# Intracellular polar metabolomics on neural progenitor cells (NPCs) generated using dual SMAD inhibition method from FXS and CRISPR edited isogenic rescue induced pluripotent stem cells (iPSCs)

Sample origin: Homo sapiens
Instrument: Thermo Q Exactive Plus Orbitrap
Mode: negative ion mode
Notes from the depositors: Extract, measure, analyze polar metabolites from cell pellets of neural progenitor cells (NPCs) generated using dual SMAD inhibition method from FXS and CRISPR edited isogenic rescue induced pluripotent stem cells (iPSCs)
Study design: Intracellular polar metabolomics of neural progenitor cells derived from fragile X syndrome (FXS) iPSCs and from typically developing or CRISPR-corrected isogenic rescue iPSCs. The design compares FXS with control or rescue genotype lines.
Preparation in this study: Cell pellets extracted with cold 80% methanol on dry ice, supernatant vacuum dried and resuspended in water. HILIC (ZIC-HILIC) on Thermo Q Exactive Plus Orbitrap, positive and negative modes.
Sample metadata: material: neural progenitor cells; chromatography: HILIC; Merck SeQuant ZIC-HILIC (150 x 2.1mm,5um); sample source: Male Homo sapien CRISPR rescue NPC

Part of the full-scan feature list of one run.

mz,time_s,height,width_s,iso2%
133.051,8,9.1e5,6,-
94.979,12,8.6e6,17,-
131.034,14,9.3e5,10,-
131.034,24,9.4e5,9,-
109.039,28,2.8e6,50,-
131.034,28,1.2e6,23,-
133.051,28,1.0e6,16,-
94.979,37,8.5e6,13,-
133.051,38,6.9e5,6,-
172.957,40,3.0e6,32,-
133.051,43,7.5e5,6,-
91.029,50,1.7e6,20,-
133.051,50,8.3e5,10,-
94.979,54,8.4e6,14,-
106.040,58,1.3e7,16,-
109.039,58,2.9e6,7,-
128.034,58,1.4e6,7,-
133.051,58,9.2e5,7,-
94.979,70,8.6e6,13,-
128.034,70,1.2e6,33,-
131.034,70,9.1e5,19,-
126.935,71,8.1e5,50,-
83.024,73,3.1e6,20,-
109.039,73,2.5e6,14,-
132.056,74,3.1e6,9,-
91.029,74,1.7e6,19,-
131.034,74,1.5e6,20,-
105.045,74,1.1e6,9,-
133.051,74,9.6e5,7,-
94.979,80,8.8e6,4,-
109.039,80,2.3e6,6,-
133.051,81,7.9e5,9,-
94.979,84,8.5e6,4,-
109.039,92,2.2e6,12,-
133.051,93,8.7e5,20,-
172.957,96,3.9e6,62,-
131.035,97,1.2e6,7,-
106.980,97,7.2e5,49,-
94.979,99,8.1e6,9,-
83.024,109,3.0e6,36,-
885.551,109,1.7e6,9,-
293.179,109,1.0e6,9,6
786.530,109,8.2e5,10,-
883.536,109,8.1e5,9,-
810.531,109,6.8e5,9,-
760.514,109,6.8e5,9,-
265.148,109,9.6e6,7,5
485.283,109,4.7e6,9,5
279.164,109,2.3e6,7,5
297.153,109,1.4e6,11,5
311.169,110,3.2e6,10,4
764.525,110,7.6e5,10,-
473.283,110,7.3e5,9,7
283.264,112,2.0e7,10,2
132.056,113,3.6e6,63,-
133.051,113,1.2e6,7,-
255.233,113,3.7e7,10,1
281.249,113,9.6e5,17,15
447.134,113,7.3e5,8,-
820.572,115,1.5e6,20,15
792.540,115,9.2e5,16,-
818.557,115,8.0e5,14,-
241.217,115,6.5e5,10,-
227.201,116,3.7e6,10,1
236.096,116,3.5e6,9,6
374.245,116,2.8e6,9,3
199.170,119,9.9e5,11,-
530.326,123,2.6e6,10,4
528.310,125,3.4e6,11,-
502.295,125,1.0e6,10,-
500.279,126,5.2e6,10,-
157.122,126,1.7e6,11,-
131.034,127,1.4e6,50,-
133.051,127,9.7e5,11,-
221.081,128,1.7e7,8,1
478.294,128,8.3e5,11,-
452.279,129,1.1e6,10,4
177.091,129,8.0e5,10,-
106.040,130,1.5e7,36,-
83.024,130,4.3e6,19,-
109.039,130,3.3e6,51,-
91.029,130,1.9e6,57,-
125.023,130,1.4e6,39,-
143.107,130,9.0e5,11,-
131.035,136,7.6e5,10,-
242.176,137,6.7e5,8,-
133.013,139,1.3e6,23,-
129.091,139,6.4e5,10,-
213.963,144,3.7e6,7,8
129.055,144,1.8e6,7,-
237.077,146,7.2e5,11,-
91.029,147,1.3e6,4,-
132.056,149,3.7e6,9,-
89.023,149,1.6e6,6,-
133.051,149,1.1e6,26,-
136.050,149,9.8e5,36,-
131.035,149,9.4e5,6,-
186.078,149,8.1e5,36,-
116.906,150,6.5e7,13,99
120.900,150,2.2e7,13,13
